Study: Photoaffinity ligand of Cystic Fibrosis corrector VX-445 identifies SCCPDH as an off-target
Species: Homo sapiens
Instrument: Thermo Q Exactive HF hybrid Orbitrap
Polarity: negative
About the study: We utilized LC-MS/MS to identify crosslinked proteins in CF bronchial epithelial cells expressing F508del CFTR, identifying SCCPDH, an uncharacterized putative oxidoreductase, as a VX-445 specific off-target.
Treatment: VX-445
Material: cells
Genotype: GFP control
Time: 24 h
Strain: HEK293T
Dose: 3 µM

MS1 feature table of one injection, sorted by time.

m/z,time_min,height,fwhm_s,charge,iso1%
392.013,9.40,3.6e4,5,1,21
489.990,9.41,2.6e4,6,-,-
370.031,9.41,2.4e4,6,-,-
159.965,9.41,2.3e4,13,-,-
131.082,9.43,5.1e4,6,-,-
371.015,9.43,3.8e4,6,-,-
274.042,9.44,5.0e4,5,-,-
260.026,9.46,2.4e4,12,-,-
357.000,9.48,8.1e4,26,1,8
334.126,9.48,3.7e4,5,1,16
378.981,9.48,2.3e4,11,-,-
258.038,9.52,2.2e5,5,1,7
220.988,9.52,2.4e4,45,-,-
549.168,9.59,2.6e4,6,1,22
784.152,9.60,3.4e4,6,1,44
348.001,9.63,2.3e4,5,-,-
532.842,9.64,2.4e4,27,-,-
289.033,9.65,1.0e5,14,1,9
176.935,9.65,9.2e4,32,-,-
134.865,9.66,3.1e4,37,-,-
136.862,9.66,2.4e4,14,-,-
387.010,9.66,2.6e4,11,-,-
132.867,9.68,8.1e4,37,-,-
246.987,9.69,2.1e4,9,-,-
228.028,9.74,2.9e4,8,-,-
106.041,9.75,6.9e4,1,-,-
112.985,9.76,2.1e5,12,-,-
394.059,9.77,2.8e4,7,-,-
134.046,9.78,1.5e5,13,-,-
104.025,9.78,4.1e4,155,-,-
382.551,9.85,2.6e4,9,-,-
373.102,9.88,5.3e4,6,1,15
261.109,9.92,1.0e5,6,-,-
449.153,9.92,5.2e4,5,-,-
354.061,9.93,1.0e5,5,1,12
711.594,9.96,3.3e4,3,-,-
73.569,9.96,8.1e4,6,-,-
730.091,9.96,5.5e4,5,-,-
662.605,9.96,5.2e4,4,1,13
782.063,9.96,4.5e4,5,1,26
993.659,9.96,3.7e4,3,2,78
858.058,9.96,3.5e4,6,-,-
711.092,9.97,5.2e4,4,-,-
174.956,9.97,2.1e5,48,-,-
377.114,9.98,1.3e5,7,1,14
112.936,9.99,1.2e5,3,-,-
191.019,9.99,2.0e5,18,-,-
285.001,9.99,2.7e4,14,-,-
106.041,10.01,9.0e4,1,-,-
90.010,10.01,7.5e4,174,-,-
267.010,10.01,2.4e4,17,-,-
290.968,10.01,4.4e4,6,-,-
195.051,10.02,1.4e5,3,1,8
221.065,10.02,2.3e4,4,-,-
884.172,10.03,1.0e5,5,1,32
222.060,10.03,3.5e4,6,-,-
443.128,10.03,7.0e4,4,-,-
906.155,10.03,2.2e4,5,-,-
465.110,10.04,3.9e4,5,1,16
243.042,10.05,1.1e5,7,1,7
134.027,10.05,5.2e4,6,-,-
481.090,10.05,4.1e4,5,-,-
224.059,10.06,2.2e4,4,-,-
222.057,10.06,2.9e4,6,-,-
341.019,10.08,6.5e4,9,-,-
438.996,10.08,3.3e4,9,-,-
260.026,10.09,2.4e4,6,-,-
356.999,10.10,5.8e4,9,-,-
91.030,10.10,2.9e4,107,-,-
158.978,10.11,8.2e4,42,-,-
134.047,10.13,9.0e4,14,-,-
106.041,10.14,6.3e4,2,-,-
164.956,10.18,4.1e4,13,-,-
314.906,10.19,4.2e4,13,-,-
207.044,10.19,2.6e4,6,-,-
533.106,10.19,4.1e4,6,-,-
292.924,10.21,2.3e4,13,-,-
338.067,10.21,3.2e4,5,-,-
216.928,10.22,5.5e4,12,-,-
412.883,10.22,2.9e4,13,-,-
336.888,10.22,2.2e4,11,-,-
134.864,10.24,4.0e4,15,-,-
445.054,10.26,2.6e4,4,-,-
112.985,10.27,2.1e5,18,-,-
95.025,10.27,3.1e4,124,-,-
558.065,10.27,3.0e4,6,1,19
132.867,10.28,6.6e4,15,-,-
134.865,10.29,2.5e4,15,-,-
613.141,10.30,2.2e5,4,1,22
164.944,10.31,3.9e4,1,-,-
262.922,10.32,2.4e4,3,-,-
232.932,10.32,2.2e4,4,-,-
226.966,10.35,3.6e4,13,-,-
134.046,10.35,7.7e4,4,-,-
289.949,10.35,4.8e4,3,1,24
262.930,10.35,3.4e4,3,1,27
175.968,10.35,2.8e4,7,-,-
235.926,10.35,3.7e4,42,-,-
500.920,10.35,3.6e4,7,-,-
742.802,10.36,2.7e4,6,-,-
304.909,10.36,2.4e4,8,-,-
246.959,10.36,2.2e4,3,-,-
173.925,10.36,3.0e4,8,-,-
274.963,10.37,3.5e4,4,-,-
164.944,10.38,9.8e4,10,1,15
102.988,10.38,6.1e4,7,-,-
288.937,10.38,3.9e4,9,-,-
336.521,10.38,1.7e5,4,-,-
192.939,10.38,3.1e4,10,-,-
100.933,10.39,5.7e4,9,-,-
120.954,10.39,2.6e4,10,-,-
386.939,10.39,1.6e5,7,1,39
210.950,10.39,1.0e5,10,-,-
676.048,10.39,6.3e4,4,1,23
788.032,10.39,5.7e4,5,-,-
98.964,10.39,3.2e4,2,-,-
362.507,10.39,3.1e4,2,2,45
276.954,10.39,3.1e4,6,-,-
651.048,10.39,2.6e4,4,2,72
617.060,10.40,1.3e5,4,-,-
370.508,10.40,6.2e4,4,-,-
337.023,10.40,5.1e4,4,-,-
404.496,10.40,4.7e4,3,2,46
148.949,10.40,3.8e4,10,-,-
132.980,10.40,1.2e5,8,-,-
115.989,10.40,9.7e4,6,-,-
393.511,10.40,5.3e4,4,2,47
278.925,10.40,5.0e4,9,-,-
392.896,10.40,4.6e4,4,1,43
97.959,10.40,4.0e4,5,-,-
704.043,10.40,3.7e4,4,-,-
120.944,10.40,3.6e4,4,-,-
278.915,10.41,1.5e5,4,1,22
210.940,10.41,1.5e5,5,1,14
136.939,10.41,7.2e4,4,1,15
86.994,10.41,5.3e4,6,-,-
396.489,10.41,3.7e4,3,1,34
666.045,10.41,3.5e4,4,2,49
151.521,10.41,2.8e4,6,-,-
789.033,10.41,3.0e4,3,1,57
371.009,10.41,2.6e4,3,2,66
194.936,10.41,2.2e4,8,-,-
116.985,10.42,1.0e5,7,-,-
617.561,10.42,6.9e4,5,2,69
262.902,10.42,4.0e4,3,-,-
274.963,10.42,3.8e4,3,-,-
430.476,10.42,2.4e4,4,-,-
677.029,10.42,2.8e4,5,2,70
396.990,10.42,2.5e4,4,2,50
160.982,10.42,1.4e5,6,-,-
194.927,10.42,5.9e4,3,-,-
158.981,10.42,4.7e4,4,-,-
726.012,10.42,3.7e4,4,-,-
262.912,10.42,2.6e4,7,-,-
628.057,10.42,2.5e4,8,-,-
78.959,10.43,2.1e5,3,-,-
98.956,10.45,1.6e5,2,-,-
160.982,10.45,1.0e5,4,-,-
158.982,10.45,4.4e4,3,-,-
248.078,10.46,4.7e4,12,1,19
349.054,10.46,2.5e4,7,-,-
112.985,10.46,1.6e5,4,-,-
112.985,10.48,1.5e5,1,-,-
202.072,10.49,3.0e4,13,-,-
132.867,10.53,6.3e4,6,-,-
116.928,10.56,7.3e4,6,-,-
159.979,10.57,9.4e4,4,-,-
259.023,10.58,2.1e5,7,-,-
232.932,10.58,2.4e4,14,-,-
91.030,10.59,2.5e4,9,-,-
112.985,10.61,1.8e5,9,-,-
78.959,10.62,2.2e5,9,-,-
136.862,10.62,2.1e4,28,-,-
107.025,10.64,4.0e4,3,-,-
132.867,10.65,7.3e4,12,-,-
116.928,10.65,6.8e4,2,-,-
112.985,10.67,1.9e5,6,-,-
134.047,10.67,6.6e4,4,-,-
116.928,10.69,6.3e4,4,-,-
567.053,10.74,5.4e4,7,1,14
158.978,10.75,2.0e5,14,-,-
685.009,10.75,2.7e4,7,1,22
112.985,10.75,1.9e5,4,-,-
116.928,10.75,6.4e4,7,-,-
587.031,10.75,4.4e4,8,-,-
241.060,10.75,2.7e4,33,-,-
191.019,10.76,1.3e5,8,-,-
196.894,10.76,2.6e4,25,-,-
350.103,10.78,3.9e4,6,-,-
132.867,10.81,6.7e4,6,-,-
231.932,10.81,5.4e4,25,-,-
134.047,10.82,7.0e4,12,-,-
132.867,10.84,6.6e4,3,-,-
536.070,10.84,2.6e4,5,1,25
96.960,10.86,1.0e5,3,-,-
78.959,10.86,2.2e5,2,-,-
194.946,10.86,5.5e4,18,-,-
314.906,10.88,2.2e4,20,-,-
216.928,10.89,3.5e4,24,-,-
164.956,10.89,3.1e4,31,-,-
96.960,10.90,9.3e4,9,-,-
116.928,10.90,6.3e4,3,-,-
176.935,10.90,3.1e4,29,-,-
112.985,10.90,2.0e5,16,1,4
353.005,10.91,7.8e4,7,-,-
91.030,10.91,2.6e4,7,-,-
588.076,10.93,1.6e5,6,1,17
191.019,10.95,2.3e5,9,1,7
731.107,10.96,2.4e4,6,-,-
649.093,10.96,2.6e4,8,1,35
106.041,10.97,5.5e4,4,-,-
195.051,10.97,3.7e4,30,-,-
633.128,10.97,5.2e4,6,1,22
709.124,10.97,4.4e4,6,1,25
427.026,10.97,3.4e4,43,-,-
308.978,10.97,3.9e4,31,-,-
138.984,10.98,2.3e4,23,-,-
402.995,11.00,1.3e5,32,-,-
524.940,11.00,2.8e4,43,-,-
134.047,11.04,7.0e4,8,-,-
91.030,11.04,3.0e4,15,-,-
112.985,11.08,1.8e5,3,-,-
175.959,11.09,8.3e4,1,-,-
158.978,11.10,8.4e4,2,-,-
178.948,11.11,8.2e4,2,-,-
174.958,11.11,5.5e4,1,-,-
112.985,11.12,1.7e5,2,-,-
134.046,11.12,6.5e4,15,-,-
90.010,11.12,5.1e4,2,-,-
208.917,11.12,4.3e4,18,-,-
118.965,11.13,8.4e4,3,-,-
310.880,11.13,6.9e4,15,-,-
164.927,11.13,5.1e4,7,-,-
112.985,11.14,1.7e5,2,-,-
178.948,11.15,1.0e5,3,-,-
118.965,11.15,8.7e4,1,-,-
434.872,11.15,1.0e5,7,1,9
508.826,11.15,2.1e4,12,-,-
78.959,11.15,1.8e5,4,-,-
226.927,11.15,9.9e4,20,-,-
372.902,11.15,4.9e4,12,-,-
564.831,11.15,4.4e4,7,-,-
175.959,11.16,1.6e5,5,-,-
132.867,11.16,5.3e4,7,-,-
440.838,11.16,4.4e4,10,-,-
90.010,11.16,5.5e4,4,-,-
107.025,11.16,4.6e4,32,-,-
242.943,11.16,3.8e4,20,-,-
89.024,11.17,2.1e5,2,-,-
509.975,11.17,2.7e4,16,-,-
570.797,11.17,2.4e4,7,-,-
502.860,11.17,3.2e4,9,-,-
104.025,11.18,3.7e4,4,-,-
112.985,11.19,1.8e5,4,-,-
174.951,11.20,2.8e4,4,-,-
107.025,11.20,4.3e4,2,-,-
378.868,11.21,2.8e4,18,-,-
174.960,11.21,2.4e4,5,-,-
174.951,11.23,2.3e4,3,-,-
91.030,11.25,2.6e4,4,-,-
90.010,11.25,5.3e4,10,-,-
158.978,11.26,6.1e4,2,-,-
95.025,11.26,3.0e4,3,-,-
78.959,11.28,1.9e5,6,-,-
248.910,11.28,3.6e4,96,-,-
91.030,11.29,2.8e4,3,-,-
78.959,11.29,1.9e5,2,-,-
112.985,11.29,1.8e5,8,-,-
106.041,11.30,5.8e4,14,-,-
107.025,11.30,4.5e4,9,-,-
278.899,11.30,2.4e4,54,-,-
78.959,11.31,1.9e5,3,-,-
104.025,11.33,3.9e4,24,-,-
132.867,11.33,5.7e4,4,-,-
134.046,11.37,6.1e4,1,-,-
742.071,11.37,2.8e4,9,-,-
116.928,11.38,5.9e4,4,-,-
91.030,11.38,2.5e4,7,-,-
158.978,11.39,5.9e4,3,-,-
90.010,11.39,5.1e4,5,-,-
604.071,11.40,2.0e5,6,1,17
132.867,11.40,4.5e4,3,-,-
191.019,11.41,7.5e4,1,-,-
107.025,11.44,4.1e4,6,-,-
132.867,11.44,4.8e4,2,-,-
146.961,11.45,1.3e5,2,-,-
116.928,11.46,5.3e4,10,-,-
89.024,11.47,2.2e5,5,-,-
112.985,11.47,1.9e5,8,-,-
109.040,11.48,3.6e4,5,-,-
158.978,11.48,4.9e4,2,-,-
132.867,11.49,5.8e4,3,-,-
146.961,11.52,1.2e5,6,-,-
89.024,11.54,2.2e5,2,-,-
112.985,11.54,1.9e5,7,-,-
134.047,11.54,7.0e4,15,-,-
158.978,11.54,5.3e4,7,-,-
89.024,11.55,2.2e5,4,-,-
368.999,11.56,2.5e4,18,-,-
132.867,11.58,7.1e4,4,-,-
91.030,11.59,3.1e4,12,-,-
146.961,11.59,9.9e4,2,-,-
112.985,11.61,1.9e5,4,-,-
90.010,11.62,5.4e4,12,-,-
116.928,11.63,5.4e4,5,-,-
158.978,11.63,5.0e4,5,-,-
191.019,11.67,7.9e4,16,-,-
134.047,11.67,6.6e4,2,-,-
90.010,11.67,5.6e4,35,-,-
132.867,11.68,7.0e4,2,-,-
116.928,11.69,5.0e4,3,-,-
116.928,11.70,5.1e4,5,-,-
104.025,11.70,3.7e4,10,-,-
146.961,11.72,8.7e4,3,-,-
158.978,11.74,4.8e4,13,-,-
112.985,11.75,2.0e5,9,-,-
109.040,11.76,3.4e4,18,-,-
146.961,11.78,7.9e4,4,-,-
134.047,11.80,7.3e4,8,-,-
132.867,11.81,7.4e4,7,-,-
107.025,11.81,4.6e4,22,-,-
116.928,11.83,5.1e4,5,-,-
107.025,11.84,4.7e4,9,-,-
91.030,11.86,2.9e4,17,-,-
338.989,11.88,1.2e5,10,-,-
191.019,11.88,1.1e5,13,-,-
134.047,11.88,7.5e4,4,-,-
146.961,11.88,7.0e4,4,-,-
442.017,11.90,3.6e4,59,-,-
190.928,11.90,4.0e4,3,-,-
116.928,11.91,5.0e4,2,-,-
78.959,11.92,1.8e5,30,-,-
112.985,11.95,2.0e5,6,-,-
191.019,11.95,1.1e5,9,-,-
134.047,11.95,7.3e4,2,-,-
146.961,11.95,6.7e4,2,-,-
190.928,11.96,4.4e4,8,-,-
158.978,11.97,4.2e4,11,-,-
146.961,11.99,6.3e4,8,-,-
89.024,11.99,2.2e5,7,-,-
107.025,11.99,4.7e4,4,-,-
134.047,12.00,7.1e4,4,-,-
91.030,12.02,2.9e4,5,-,-
132.867,12.02,8.1e4,7,-,-
106.041,12.03,6.7e4,2,-,-
104.025,12.03,4.0e4,16,-,-
91.030,12.03,2.7e4,2,-,-
132.867,12.04,7.6e4,2,-,-
191.019,12.06,9.5e4,1,-,-
134.047,12.08,7.3e4,4,-,-
106.041,12.08,5.8e4,3,-,-
107.025,12.08,4.8e4,5,-,-
134.047,12.10,6.9e4,2,-,-
116.928,12.10,5.3e4,14,-,-
190.928,12.11,4.7e4,6,-,-
146.961,12.12,6.0e4,9,-,-
176.935,12.13,2.2e4,185,-,-
91.030,12.15,2.6e4,1,-,-
134.047,12.17,6.6e4,1,-,-
134.047,12.18,6.6e4,1,-,-
78.959,12.19,1.7e5,3,-,-
106.041,12.19,4.9e4,8,-,-
194.946,12.20,3.6e4,181,-,-
132.867,12.20,8.9e4,11,-,-
134.046,12.20,6.8e4,2,-,-
116.928,12.21,4.8e4,6,-,-
91.030,12.25,3.0e4,8,-,-
90.010,12.25,5.2e4,4,-,-
146.938,12.25,3.4e4,26,-,-
95.025,12.25,3.2e4,73,-,-
112.985,12.25,2.0e5,19,-,-
524.930,12.26,2.7e4,168,-,-
216.928,12.28,3.1e4,589,-,-
190.928,12.28,5.1e4,13,-,-
158.978,12.32,4.1e4,44,-,-
134.047,12.36,6.9e4,7,-,-
89.024,12.36,2.2e5,8,-,-
116.928,12.39,4.6e4,12,-,-
134.046,12.40,6.6e4,1,-,-
78.959,12.42,1.6e5,6,-,-
191.019,12.42,1.3e5,13,-,-
132.867,12.45,9.3e4,3,-,-
109.040,12.46,3.8e4,46,-,-
134.047,12.47,7.1e4,3,-,-
132.867,12.50,9.9e4,5,-,-
107.025,12.50,4.9e4,29,-,-
134.047,12.50,7.6e4,2,-,-
190.928,12.51,5.2e4,3,-,-
78.959,12.55,1.6e5,3,-,-
547.958,12.56,1.0e5,281,-,-
112.985,12.57,2.0e5,10,-,-
132.867,12.57,9.3e4,4,-,-
90.010,12.57,5.8e4,17,-,-
134.047,12.57,7.0e4,4,-,-
78.959,12.58,1.6e5,3,-,-
90.010,12.59,5.0e4,3,-,-
116.928,12.59,4.3e4,6,-,-
191.019,12.60,1.4e5,11,-,-
134.047,12.61,7.5e4,2,-,-
190.928,12.63,6.4e4,10,-,-
